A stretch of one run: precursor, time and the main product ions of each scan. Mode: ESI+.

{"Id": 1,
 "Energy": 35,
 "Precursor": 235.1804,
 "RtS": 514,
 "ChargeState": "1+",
 "ms2": [[235.1805, 0.39], [86.0964, 1.00]]}

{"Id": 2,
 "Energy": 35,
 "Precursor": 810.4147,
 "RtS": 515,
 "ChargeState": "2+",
 "ms2": [[1222.6172, 0.12], [1221.6125, 0.17], [1166.5989, 0.07], [1165.5953, 0.23], [1164.5912, 0.35], [1066.5256, 0.09], [1065.5229, 0.15], [994.4871, 0.08], [788.4064, 0.10], [787.9044, 0.15], [737.3844, 0.25], [736.8824, 0.64], [736.3820, 0.94], [722.8861, 0.13], [722.3843, 0.17], [680.8420, 0.20], [680.3414, 0.54], [679.8398, 0.71], [666.8458, 0.08], [666.3431, 0.19], [665.8422, 0.23], [609.2806, 1.00]]}

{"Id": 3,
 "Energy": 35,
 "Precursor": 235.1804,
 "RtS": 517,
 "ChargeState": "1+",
 "ms2": [[235.1805, 0.38], [86.0964, 1.00]]}

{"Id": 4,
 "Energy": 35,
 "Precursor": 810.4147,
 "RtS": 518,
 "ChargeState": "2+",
 "ms2": [[1222.6180, 0.17], [1221.6134, 0.24], [1166.6000, 0.10], [1165.5963, 0.27], [1164.5919, 0.43], [1066.5266, 0.11], [1065.5237, 0.18], [994.4874, 0.09], [788.4070, 0.11], [787.9058, 0.14], [737.3849, 0.32], [736.8831, 0.76], [736.3826, 1.00], [722.8868, 0.17], [722.3851, 0.20], [680.8427, 0.24], [680.3420, 0.66], [679.8403, 0.82], [666.8456, 0.09], [666.3440, 0.23], [665.8425, 0.32], [609.2806, 0.54]]}

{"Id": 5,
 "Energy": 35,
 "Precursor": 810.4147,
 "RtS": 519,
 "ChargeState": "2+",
 "ms2": [[1222.6176, 0.13], [1221.6127, 0.18], [1166.5991, 0.08], [1165.5958, 0.24], [1164.5917, 0.37], [1066.5255, 0.09], [1065.5234, 0.15], [994.4869, 0.08], [788.4060, 0.11], [787.9046, 0.16], [737.3848, 0.26], [736.8826, 0.69], [736.3822, 1.00], [722.8860, 0.16], [722.3840, 0.19], [680.8421, 0.21], [680.3416, 0.58], [679.8400, 0.76], [666.8451, 0.08], [666.3431, 0.20], [665.8422, 0.27], [609.2806, 0.83]]}

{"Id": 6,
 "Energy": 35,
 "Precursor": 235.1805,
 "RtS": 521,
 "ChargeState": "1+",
 "ms2": [[235.1805, 0.63], [86.0964, 1.00]]}

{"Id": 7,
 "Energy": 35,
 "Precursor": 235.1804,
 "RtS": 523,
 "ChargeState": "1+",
 "ms2": [[235.1805, 0.51], [86.0964, 1.00]]}

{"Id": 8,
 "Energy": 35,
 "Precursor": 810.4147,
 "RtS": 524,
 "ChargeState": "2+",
 "ms2": [[1222.6166, 0.10], [1221.6123, 0.13], [1165.5962, 0.17], [1164.5911, 0.29], [1066.5261, 0.07], [1065.5227, 0.12], [994.4864, 0.06], [793.3931, 0.06], [788.4059, 0.09], [787.9044, 0.13], [737.3846, 0.21], [736.8824, 0.61], [736.3819, 0.86], [722.8861, 0.12], [722.3840, 0.15], [680.8418, 0.17], [680.3414, 0.47], [679.8398, 0.61], [666.8441, 0.06], [666.3433, 0.15], [665.8422, 0.19], [609.2806, 1.00]]}

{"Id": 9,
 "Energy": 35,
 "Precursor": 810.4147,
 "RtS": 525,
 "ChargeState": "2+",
 "ms2": [[1222.6179, 0.12], [1221.6130, 0.17], [1166.5997, 0.08], [1165.5961, 0.22], [1164.5917, 0.34], [1066.5258, 0.09], [1065.5228, 0.14], [994.4871, 0.07], [788.4060, 0.12], [787.9048, 0.15], [737.3848, 0.25], [736.8827, 0.69], [736.3822, 1.00], [722.8864, 0.14], [722.3843, 0.18], [680.8421, 0.20], [680.3416, 0.55], [679.8400, 0.74], [666.8450, 0.08], [666.3434, 0.20], [665.8423, 0.25], [609.2806, 0.76]]}

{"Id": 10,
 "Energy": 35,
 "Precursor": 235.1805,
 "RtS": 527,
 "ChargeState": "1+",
 "ms2": [[235.1805, 0.38], [86.0964, 1.00]]}

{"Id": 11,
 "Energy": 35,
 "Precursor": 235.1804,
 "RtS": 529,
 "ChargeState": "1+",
 "ms2": [[235.1805, 0.47], [86.0964, 1.00]]}

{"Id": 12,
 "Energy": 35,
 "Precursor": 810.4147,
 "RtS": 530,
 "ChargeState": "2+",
 "ms2": [[1222.6180, 0.14], [1221.6133, 0.20], [1166.5983, 0.09], [1165.5958, 0.25], [1164.5916, 0.38], [1066.5262, 0.10], [1065.5232, 0.16], [994.4866, 0.08], [788.4070, 0.11], [787.9047, 0.15], [737.3846, 0.28], [736.8826, 0.72], [736.3822, 1.00], [722.8862, 0.15], [722.3843, 0.19], [680.8421, 0.23], [680.3416, 0.60], [679.8400, 0.79], [666.8459, 0.09], [666.3435, 0.23], [665.8424, 0.28], [609.2806, 0.70]]}

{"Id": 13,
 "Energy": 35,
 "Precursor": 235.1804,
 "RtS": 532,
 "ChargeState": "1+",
 "ms2": [[235.1805, 0.51], [86.0964, 1.00]]}

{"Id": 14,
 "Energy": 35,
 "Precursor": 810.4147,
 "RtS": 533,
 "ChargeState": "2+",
 "ms2": [[1222.6172, 0.11], [1221.6129, 0.15], [1165.5953, 0.21], [1164.5912, 0.32], [1066.5244, 0.09], [1065.5227, 0.14], [994.4855, 0.07], [793.3939, 0.07], [788.4062, 0.11], [787.9045, 0.15], [737.3846, 0.24], [736.8825, 0.71], [736.3820, 1.00], [722.8861, 0.14], [722.3838, 0.16], [680.8422, 0.19], [680.3416, 0.53], [679.8399, 0.68], [666.8452, 0.07], [666.3434, 0.19], [665.8422, 0.22], [609.2806, 0.97]]}

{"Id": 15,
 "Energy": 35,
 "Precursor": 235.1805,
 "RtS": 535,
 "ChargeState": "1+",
 "ms2": [[235.1805, 0.36], [86.0964, 1.00]]}

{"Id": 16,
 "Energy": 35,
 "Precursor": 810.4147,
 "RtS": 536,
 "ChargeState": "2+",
 "ms2": [[1222.6168, 0.13], [1221.6129, 0.18], [1165.5955, 0.23], [1164.5912, 0.36], [1066.5254, 0.09], [1065.5228, 0.15], [994.4860, 0.08], [793.3935, 0.08], [788.4061, 0.10], [787.9045, 0.15], [737.3845, 0.27], [736.8825, 0.69], [736.3820, 1.00], [722.8862, 0.15], [722.3843, 0.18], [680.8420, 0.22], [680.3415, 0.57], [679.8398, 0.75], [666.8454, 0.08], [666.3436, 0.20], [665.8422, 0.26], [609.2806, 0.93]]}

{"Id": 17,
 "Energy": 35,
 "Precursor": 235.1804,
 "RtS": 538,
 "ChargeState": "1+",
 "ms2": [[235.1805, 0.56], [86.0964, 1.00]]}

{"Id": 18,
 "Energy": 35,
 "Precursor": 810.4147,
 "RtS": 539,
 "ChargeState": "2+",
 "ms2": [[1222.6169, 0.12], [1221.6132, 0.17], [1166.5983, 0.08], [1165.5956, 0.22], [1164.5911, 0.35], [1066.5253, 0.09], [1065.5228, 0.15], [994.4869, 0.08], [788.4059, 0.10], [787.9044, 0.15], [737.3846, 0.26], [736.8826, 0.69], [736.3821, 1.00], [722.8858, 0.15], [722.3844, 0.17], [680.8420, 0.20], [680.3416, 0.56], [679.8398, 0.75], [666.8453, 0.08], [666.3435, 0.19], [665.8422, 0.24], [609.2806, 0.94]]}

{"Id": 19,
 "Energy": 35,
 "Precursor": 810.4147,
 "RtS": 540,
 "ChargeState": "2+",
 "ms2": [[1222.6180, 0.10], [1221.6136, 0.14], [1165.5953, 0.20], [1164.5917, 0.30], [1066.5254, 0.08], [1065.5228, 0.12], [994.4857, 0.07], [793.3931, 0.07], [788.4056, 0.10], [787.9051, 0.14], [737.3846, 0.24], [736.8826, 0.65], [736.3820, 0.94], [722.8868, 0.13], [722.3842, 0.16], [680.8423, 0.17], [680.3416, 0.50], [679.8398, 0.66], [666.8457, 0.07], [666.3434, 0.15], [665.8423, 0.21], [609.2806, 1.00]]}

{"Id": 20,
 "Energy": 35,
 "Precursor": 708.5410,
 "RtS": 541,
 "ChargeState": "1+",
 "ms2": [[690.5296, 0.02], [376.0381, 1.00], [307.9995, 0.04]]}

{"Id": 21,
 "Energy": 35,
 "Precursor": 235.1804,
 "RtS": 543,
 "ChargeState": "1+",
 "ms2": [[235.1805, 0.50], [86.0964, 1.00]]}

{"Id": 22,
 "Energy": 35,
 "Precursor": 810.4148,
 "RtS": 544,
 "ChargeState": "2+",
 "ms2": [[1222.6173, 0.14], [1221.6133, 0.19], [1166.5981, 0.08], [1165.5957, 0.25], [1164.5912, 0.38], [1066.5265, 0.09], [1065.5227, 0.16], [994.4865, 0.08], [788.4059, 0.12], [787.9049, 0.15], [737.3847, 0.27], [736.8826, 0.71], [736.3822, 1.00], [722.8861, 0.15], [722.3846, 0.19], [680.8422, 0.21], [680.3416, 0.59], [679.8399, 0.76], [666.8458, 0.09], [666.3436, 0.21], [665.8422, 0.26], [609.2806, 0.86]]}

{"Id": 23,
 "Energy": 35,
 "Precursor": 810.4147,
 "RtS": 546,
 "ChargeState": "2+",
 "ms2": [[1222.6179, 0.15], [1221.6134, 0.21], [1166.5979, 0.08], [1165.5956, 0.25], [1164.5914, 0.38], [1066.5254, 0.10], [1065.5229, 0.16], [994.4872, 0.08], [788.4062, 0.10], [787.9050, 0.16], [737.3845, 0.27], [736.8824, 0.72], [736.3822, 1.00], [722.8864, 0.15], [722.3846, 0.20], [680.8421, 0.22], [680.3416, 0.60], [679.8399, 0.77], [666.8455, 0.10], [666.3433, 0.22], [665.8422, 0.29], [609.2806, 0.84]]}

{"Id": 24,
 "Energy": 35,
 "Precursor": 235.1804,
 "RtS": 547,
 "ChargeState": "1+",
 "ms2": [[235.1805, 0.48], [86.0964, 1.00]]}

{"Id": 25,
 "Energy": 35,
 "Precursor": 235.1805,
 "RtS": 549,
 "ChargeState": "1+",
 "ms2": [[235.1805, 0.39], [86.0964, 1.00]]}

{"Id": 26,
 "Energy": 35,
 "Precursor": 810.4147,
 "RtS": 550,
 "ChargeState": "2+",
 "ms2": [[1222.6179, 0.13], [1221.6130, 0.18], [1166.5963, 0.08], [1165.5959, 0.23], [1164.5917, 0.36], [1066.5266, 0.10], [1065.5234, 0.15], [994.4873, 0.08], [788.4070, 0.11], [787.9045, 0.16], [737.3849, 0.27], [736.8827, 0.71], [736.3823, 1.00], [722.8861, 0.15], [722.3845, 0.18], [680.8420, 0.20], [680.3416, 0.58], [679.8400, 0.76], [666.8456, 0.08], [666.3436, 0.20], [665.8423, 0.25], [609.2806, 0.66]]}

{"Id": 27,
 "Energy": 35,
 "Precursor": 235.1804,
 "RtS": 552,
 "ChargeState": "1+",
 "ms2": [[235.1805, 0.40], [86.0964, 1.00]]}

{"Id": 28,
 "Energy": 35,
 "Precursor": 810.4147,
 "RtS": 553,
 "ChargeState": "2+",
 "ms2": [[1222.6183, 0.13], [1221.6129, 0.18], [1166.5995, 0.08], [1165.5961, 0.23], [1164.5916, 0.35], [1066.5251, 0.09], [1065.5228, 0.15], [994.4879, 0.08], [788.4062, 0.11], [787.9045, 0.15], [737.3847, 0.26], [736.8827, 0.69], [736.3822, 1.00], [722.8865, 0.15], [722.3844, 0.20], [680.8423, 0.21], [680.3417, 0.57], [679.8401, 0.75], [666.8457, 0.08], [666.3436, 0.20], [665.8423, 0.26], [609.2806, 0.72]]}

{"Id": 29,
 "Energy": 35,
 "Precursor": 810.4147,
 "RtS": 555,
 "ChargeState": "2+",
 "ms2": [[1222.6172, 0.16], [1221.6133, 0.22], [1166.5979, 0.09], [1165.5958, 0.26], [1164.5914, 0.41], [1066.5260, 0.10], [1065.5229, 0.18], [994.4863, 0.09], [788.4062, 0.10], [787.9052, 0.15], [737.3848, 0.31], [736.8826, 0.74], [736.3821, 1.00], [722.8860, 0.16], [722.3846, 0.20], [680.8422, 0.21], [680.3416, 0.64], [679.8400, 0.82], [666.8456, 0.09], [666.3434, 0.24], [665.8422, 0.29], [609.2806, 0.96]]}

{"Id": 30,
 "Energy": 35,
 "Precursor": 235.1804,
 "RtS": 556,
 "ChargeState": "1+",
 "ms2": [[235.1805, 0.63], [86.0964, 1.00]]}

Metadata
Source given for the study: Synechocystis sp. PCC 6803
Acquired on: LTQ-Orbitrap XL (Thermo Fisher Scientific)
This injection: strain: PCC 6803; organism: Synechocystis sp. PCC 6803
Data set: Synechocystis sp. metabolite analysis
